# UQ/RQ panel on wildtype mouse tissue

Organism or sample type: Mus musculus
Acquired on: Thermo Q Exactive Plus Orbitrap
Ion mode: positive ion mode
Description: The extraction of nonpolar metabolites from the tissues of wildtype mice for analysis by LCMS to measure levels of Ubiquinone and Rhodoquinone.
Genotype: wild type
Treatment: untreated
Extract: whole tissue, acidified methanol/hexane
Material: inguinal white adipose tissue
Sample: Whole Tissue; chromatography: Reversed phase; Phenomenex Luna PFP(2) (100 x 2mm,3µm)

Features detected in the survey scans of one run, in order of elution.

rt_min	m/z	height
4.73	734.7	3.7e4
4.73	742.6	2.1e4
4.73	662.7	1.1e4
4.74	604.5	4.5e4
4.74	978.8	3.2e4
4.74	771.6	2.3e4
4.74	760.2	1.5e4
4.75	624.0	4.2e4
4.75	605.5	3.6e4
4.75	624.5	3.2e4
4.75	984.7	3.2e4
4.75	623.5	2.8e4
4.75	611.0	1.6e4
4.75	922.3	1.6e4
4.75	694.6	1.5e4
4.75	650.6	1.3e4
4.76	637.5	4.2e4
4.76	624.6	2.5e4
4.76	689.5	2.0e4
4.76	636.5	1.9e4
4.77	755.6	4.6e4
4.77	754.6	4.2e4
4.77	735.5	3.4e4
4.77	724.6	3.0e4
4.77	759.6	2.8e4
4.77	650.0	2.8e4
4.77	650.5	2.8e4
4.77	981.7	2.4e4
4.77	695.6	1.8e4
4.77	716.6	1.7e4
4.77	817.6	1.4e4
4.77	995.8	1.2e4
4.77	644.0	9.8e3
4.78	802.7	4.6e4
4.78	643.5	4.5e4
4.78	617.5	4.4e4
4.78	956.7	4.3e4
4.78	948.8	4.3e4
4.78	845.6	3.9e4
4.78	659.5	3.9e4
4.78	690.5	3.2e4
4.78	670.5	3.0e4
4.78	934.3	3.0e4
4.78	638.6	3.0e4
4.78	980.3	2.9e4
4.78	776.6	2.7e4
4.78	633.5	2.6e4
4.78	771.6	2.6e4
4.78	947.3	2.5e4
4.78	631.6	2.5e4
4.78	609.6	2.3e4
4.78	668.6	2.2e4
4.78	698.7	2.1e4
4.78	621.5	2.1e4
4.78	658.0	1.9e4
4.78	670.0	1.8e4
4.78	989.7	1.7e4
4.78	671.0	1.6e4
4.78	602.5	1.6e4
4.78	704.0	1.2e4
4.79	748.7	4.5e4
4.79	644.5	4.3e4
4.79	812.6	4.1e4
4.79	628.5	3.3e4
4.79	703.5	3.1e4
4.79	780.7	2.9e4
4.79	691.0	2.5e4
4.79	661.5	2.4e4
4.79	772.6	2.1e4
4.79	967.3	2.1e4
4.79	721.6	2.0e4
4.79	698.6	2.0e4
4.79	657.0	1.5e4
4.79	817.7	1.4e4
4.79	640.6	1.3e4
4.79	665.0	1.0e4
4.80	668.6	3.0e4
4.80	696.6	1.9e4
4.80	774.7	1.7e4
4.80	678.0	1.6e4
4.80	690.0	1.6e4
4.80	677.0	1.2e4
4.81	609.5	1.0e4
4.82	722.6	3.0e4
4.82	611.6	3.0e4
4.82	651.6	2.7e4
4.83	743.6	3.6e4
4.83	672.6	2.9e4
4.84	619.5	3.1e4
4.84	744.6	3.0e4
4.84	738.6	2.9e4
4.84	807.7	2.9e4
4.84	717.6	1.7e4
4.85	705.6	2.8e4
4.85	800.6	1.6e4
4.85	819.7	1.1e4
4.86	833.7	4.6e4
4.86	739.5	3.5e4
4.86	718.6	3.3e4
4.86	605.5	2.2e4
4.86	762.7	2.2e4
4.86	659.6	1.8e4
4.86	667.6	1.4e4
4.86	636.6	1.4e4
4.86	984.3	1.0e4
4.87	611.6	4.4e4
4.87	808.7	2.8e4
4.87	780.7	2.7e4
4.87	805.7	2.3e4
4.87	847.7	2.0e4
4.87	697.5	1.6e4
4.88	607.5	3.5e4
4.88	666.6	1.8e4
4.88	779.6	1.4e4
4.89	985.7	3.7e4
4.90	638.7	3.2e4
4.90	661.6	2.6e4
4.91	605.5	2.7e4
4.91	652.6	2.4e4
4.91	715.6	1.2e4
4.92	628.6	3.1e4
4.92	738.6	3.0e4
4.92	686.6	3.0e4
4.92	778.7	2.8e4
4.92	633.6	2.1e4
4.92	750.7	1.2e4
4.93	753.5	4.2e4
4.93	873.7	3.0e4
4.93	665.6	2.9e4
4.94	746.6	3.8e4
4.94	718.7	2.4e4
4.94	654.5	2.4e4
4.94	845.7	1.7e4
4.95	659.5	4.2e4
4.95	689.6	4.2e4
4.95	705.5	2.6e4
4.95	817.7	2.4e4
4.95	746.1	2.0e4
4.95	720.0	9.5e3
4.96	812.7	4.1e4
4.96	752.4	3.4e4
4.96	757.6	3.4e4
4.96	802.6	3.1e4
4.96	672.5	3.0e4
4.96	803.6	2.6e4
4.96	692.5	2.3e4
4.96	608.6	2.2e4
4.96	609.6	1.9e4
4.96	733.0	1.5e4
4.96	769.6	1.5e4
4.96	764.7	1.3e4
4.96	693.0	1.2e4
4.96	662.7	8.9e3
4.97	822.7	4.3e4
4.97	771.6	3.9e4
4.97	645.5	3.6e4
4.97	796.6	2.3e4
4.97	617.5	2.2e4
4.97	845.7	2.1e4
4.97	752.6	1.9e4
4.97	656.5	1.6e4
4.97	754.6	1.5e4
4.97	741.7	1.2e4
4.97	622.4	1.2e4
4.97	998.8	1.1e4
4.97	698.8	1.1e4
4.98	615.5	4.3e4
4.98	614.7	2.9e4
4.98	776.7	2.3e4
4.98	950.8	2.2e4
4.98	782.7	1.9e4
4.98	606.5	1.1e4
4.99	766.5	2.7e4
4.99	807.7	2.6e4
4.99	780.7	2.2e4
4.99	821.6	1.7e4
4.99	826.2	1.3e4
5.00	818.7	2.9e4
5.00	652.6	2.6e4
5.00	647.6	2.2e4
5.01	761.6	3.8e4
5.01	981.3	3.0e4
5.01	745.6	2.8e4
5.01	642.6	2.1e4
5.01	740.6	1.9e4
5.01	656.5	1.7e4
5.01	646.8	1.5e4
5.01	763.6	1.4e4
5.02	674.6	2.7e4
5.02	675.6	2.1e4
5.02	695.6	1.2e4
5.02	679.6	1.1e4
5.03	855.2	1.8e4
5.03	726.6	1.7e4
5.04	741.5	4.5e4
5.04	715.5	3.9e4
5.04	694.6	3.7e4
5.04	720.6	2.8e4
5.04	725.6	2.2e4
5.04	700.6	1.7e4
5.04	732.7	1.5e4
5.04	834.2	1.0e4
5.06	699.5	2.1e4
5.06	664.6	1.3e4
5.06	790.7	1.1e4
5.09	982.3	2.5e4
5.09	670.6	1.1e4
5.10	781.6	2.0e4
5.10	618.6	1.1e4
5.11	739.6	4.0e4
5.11	605.6	2.6e4
5.11	963.8	2.0e4
5.11	913.2	1.9e4
5.12	820.7	3.9e4
5.12	833.7	3.6e4
5.12	819.7	2.7e4
5.12	635.6	1.8e4
5.12	771.6	1.1e4
5.12	753.7	9.8e3
5.13	804.7	3.1e4
5.13	809.6	2.5e4
5.13	817.7	1.6e4
5.13	688.6	1.3e4
5.14	966.8	4.2e4
5.14	987.7	3.3e4
5.14	778.7	2.9e4
5.14	783.6	2.7e4
5.14	657.5	2.7e4
5.14	825.7	2.7e4
5.14	613.5	2.6e4
5.14	807.7	1.4e4
5.15	849.7	2.2e4
5.15	656.5	1.4e4
5.15	764.6	1.0e4
5.16	767.5	2.0e4
5.16	748.6	1.9e4
5.16	990.7	1.4e4
5.16	746.7	1.1e4
5.17	838.7	3.8e4
5.17	992.8	3.0e4
5.17	781.6	1.5e4
5.18	801.7	4.6e4
5.18	974.7	2.6e4
5.18	964.8	2.2e4
5.19	808.7	3.9e4
5.19	971.8	3.4e4
5.19	811.7	2.4e4
5.19	958.8	2.0e4
5.19	714.6	1.9e4
5.19	796.7	1.4e4
5.19	995.7	1.1e4
5.19	676.7	1.0e4
5.19	678.7	1.0e4
5.20	637.6	9.7e3
5.21	644.5	3.3e4
5.21	794.7	1.4e4
5.21	822.7	1.3e4
5.22	730.7	1.0e4
5.23	618.6	3.1e4
5.23	972.8	2.2e4
5.23	627.5	1.5e4
5.24	672.5	2.1e4
5.24	662.7	1.2e4
5.25	948.7	3.7e4
5.25	638.7	3.6e4
5.25	644.6	2.1e4
5.25	986.7	1.6e4
5.25	646.8	1.5e4
5.25	774.6	1.5e4
5.25	820.7	9.4e3
5.26	657.5	3.0e4
5.26	619.6	2.4e4
5.27	661.5	1.4e4
5.28	846.7	2.2e4
5.28	743.5	1.6e4
5.28	722.6	1.1e4
5.29	821.7	3.4e4
5.29	784.6	2.3e4
5.29	788.8	2.3e4
5.29	717.5	1.8e4
5.29	762.7	1.5e4
5.29	817.6	1.2e4
5.29	655.6	9.3e3
5.30	629.5	3.0e4
5.30	774.6	1.7e4
5.30	611.6	1.4e4
5.30	994.8	1.3e4
5.30	668.6	1.3e4
5.30	696.6	1.0e4
5.30	765.5	9.3e3
5.31	822.7	3.0e4
5.31	833.7	2.4e4
5.31	803.7	1.5e4
5.31	797.7	1.3e4
5.32	688.5	2.0e4
5.32	812.7	1.8e4
5.32	890.2	1.7e4
5.33	708.1	4.7e4
5.33	903.2	2.0e4
5.33	889.2	1.4e4
5.34	837.6	4.2e4
5.34	757.6	3.7e4
5.34	817.7	3.1e4
5.34	979.7	2.9e4
5.34	644.5	2.9e4
5.34	736.7	1.4e4
5.34	798.7	1.2e4
5.34	684.4	1.1e4
5.34	998.8	1.1e4
5.35	861.7	4.3e4
5.35	741.6	1.9e4
5.35	902.2	1.8e4
5.35	823.7	1.6e4
5.35	780.7	1.5e4
5.35	916.2	1.3e4
5.35	877.2	1.1e4
5.36	731.6	3.8e4
5.36	812.6	2.7e4
5.36	976.7	2.7e4
5.36	659.5	2.0e4
5.36	729.5	1.4e4
5.36	661.5	1.3e4
5.37	710.6	2.0e4
5.37	715.6	1.7e4
5.37	704.5	1.3e4
5.37	694.5	1.1e4
5.37	714.7	1.0e4
5.37	728.5	9.9e3
5.37	820.7	9.7e3
5.38	987.7	1.2e4
5.38	743.5	8.8e3
5.40	639.7	2.8e4
5.40	666.7	2.3e4
5.40	689.5	1.3e4
5.40	904.2	1.2e4
5.40	780.7	1.2e4
5.40	744.5	9.7e3
5.41	633.6	4.1e4
5.41	628.5	3.0e4
5.41	623.5	1.9e4
5.41	769.6	1.8e4
5.41	994.8	1.6e4
5.41	917.2	1.4e4
5.41	703.5	1.3e4
5.41	658.6	1.1e4
5.41	663.6	1.0e4
5.42	608.6	4.3e4
5.42	991.7	3.0e4
5.42	696.4	1.2e4
5.42	704.5	1.2e4
5.44	644.5	2.9e4
5.44	619.5	2.6e4
5.44	973.7	2.5e4
5.44	659.5	2.2e4
5.44	618.5	1.9e4
5.44	656.5	1.8e4
5.44	743.5	1.7e4
5.45	602.5	4.3e4
5.45	629.5	3.1e4
5.45	852.8	2.9e4
5.45	657.5	2.6e4
5.45	981.7	2.2e4
5.45	956.8	1.6e4
5.45	771.6	1.5e4
5.45	738.5	1.4e4
5.46	797.6	1.8e4
5.46	930.2	1.6e4
5.46	749.5	1.4e4
5.47	774.6	1.6e4
5.47	782.7	1.3e4
5.47	943.2	1.2e4
5.47	662.6	9.9e3
5.48	932.8	3.1e4
5.48	704.5	1.4e4
5.48	651.6	1.2e4
5.49	610.2	2.2e4
5.49	974.8	1.5e4
5.49	789.6	1.5e4
5.49	668.5	9.5e3
5.50	656.5	1.9e4
5.51	853.7	2.6e4
5.51	703.5	9.9e3
5.52	930.8	2.2e4
5.53	668.6	1.0e4
5.54	655.5	3.3e4
5.54	661.5	1.6e4
5.54	771.6	1.4e4
5.54	804.6	9.5e3
5.55	926.2	1.1e4
5.55	714.7	9.0e3
5.56	795.6	3.0e4
5.56	836.7	2.7e4
5.57	821.7	4.1e4
5.57	790.7	2.4e4
5.57	646.4	1.6e4
5.58	849.8	4.1e4
5.58	934.2	2.0e4
5.58	975.7	1.7e4
5.58	914.2	1.2e4
5.58	921.2	1.2e4
